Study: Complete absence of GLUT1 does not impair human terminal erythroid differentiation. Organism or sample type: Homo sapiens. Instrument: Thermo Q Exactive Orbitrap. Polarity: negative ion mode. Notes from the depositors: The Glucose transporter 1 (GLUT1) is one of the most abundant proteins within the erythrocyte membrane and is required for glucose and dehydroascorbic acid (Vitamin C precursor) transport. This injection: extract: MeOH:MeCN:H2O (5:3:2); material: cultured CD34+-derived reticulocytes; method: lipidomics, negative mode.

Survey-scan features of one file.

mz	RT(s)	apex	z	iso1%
481.2996	150	6.6e4	1	39
647.3804	150	5.1e4	-	-
602.3471	150	3.8e4	-	-
738.4039	150	3.5e4	-	-
746.4252	150	3.4e4	-	-
301.1446	150	3.0e4	-	-
722.4245	150	2.4e4	-	-
197.9058	150	1.9e4	-	-
890.5043	151	7.7e4	1	42
492.3454	151	5.6e4	-	-
501.3660	151	5.5e4	-	-
648.3873	151	5.2e4	-	-
710.3753	151	4.8e4	-	-
815.5119	151	3.9e4	-	-
550.3516	151	3.9e4	-	-
852.5616	151	3.5e4	-	-
906.4993	151	3.3e4	-	-
790.4508	151	2.8e4	-	-
920.5513	151	2.4e4	-	-
965.5242	151	2.3e4	-	-
211.9461	151	1.7e4	-	-
594.3781	151	1.5e5	1	38
690.3988	151	5.7e4	-	-
466.2939	151	5.6e4	-	-
548.3365	151	4.3e4	-	-
700.3832	151	4.1e4	-	-
146.8623	151	3.9e4	-	-
752.4362	151	3.4e4	-	-
389.2700	151	3.0e4	-	-
616.3626	151	2.5e4	-	-
605.3665	151	2.4e4	-	-
335.2206	151	2.3e4	-	-
546.3203	151	1.8e4	-	-
225.9262	151	1.8e4	-	-
197.8515	151	1.7e4	-	-
592.3623	152	1.6e5	1	31
325.0785	152	1.2e5	-	-
554.3251	152	4.8e4	-	-
758.4262	152	4.0e4	-	-
780.4690	152	3.3e4	-	-
720.4460	152	2.9e4	-	-
187.1332	152	1.9e4	-	-
255.2273	152	1.8e4	-	-
221.0814	152	1.7e4	-	-
210.9494	152	1.5e4	-	-
504.3098	152	4.9e4	-	-
537.3591	152	3.7e4	-	-
821.5026	152	1.8e4	-	-
829.3844	153	1.5e5	1	57
486.3802	153	1.1e5	1	31
753.4344	153	9.7e4	1	45
564.3674	153	9.5e4	-	-
560.3348	153	8.8e4	-	-
552.3674	153	6.6e4	1	28
651.3904	153	5.9e4	-	-
477.2652	153	5.6e4	-	-
652.3844	153	5.3e4	-	-
704.4140	153	5.1e4	1	39
519.3122	153	3.6e4	-	-
702.3984	153	3.3e4	-	-
918.5349	153	3.1e4	-	-
341.3061	153	2.8e4	-	-
168.9884	153	2.5e4	-	-
475.3425	153	2.2e4	-	-
415.3217	153	2.1e4	-	-
285.2708	153	1.8e4	-	-
156.0656	153	1.7e4	-	-
160.9344	153	1.6e4	-	-
524.3512	153	1.1e5	-	-
725.4276	153	8.2e4	1	66
836.5666	153	7.6e4	1	67
385.2361	153	4.3e4	-	-
554.3827	153	3.5e4	-	-
411.3479	153	3.2e4	-	-
922.5666	153	3.0e4	-	-
215.1284	153	1.8e4	-	-
139.0059	153	1.7e4	-	-
562.3518	154	1.4e5	1	32
323.2204	154	7.3e4	-	-
618.3784	154	5.0e4	-	-
471.3327	154	4.3e4	-	-
594.3417	154	3.7e4	-	-
628.3625	154	3.5e4	-	-
788.4723	154	2.1e4	-	-
862.5086	154	1.8e4	-	-
433.3322	155	1.5e5	-	-
620.3917	155	1.0e5	-	-
381.3373	155	1.0e5	-	-
811.4746	155	9.1e4	-	-
734.4123	155	9.1e4	-	-
365.2185	155	6.4e4	-	-
478.2936	155	6.4e4	-	-
406.2726	155	3.6e4	-	-
219.1750	155	3.4e4	-	-
706.4292	155	2.9e4	-	-
437.3272	155	1.5e5	-	-
908.5869	155	9.2e4	-	-
662.3938	155	8.8e4	-	-
906.5709	155	8.0e4	1	62
666.3974	155	6.9e4	-	-
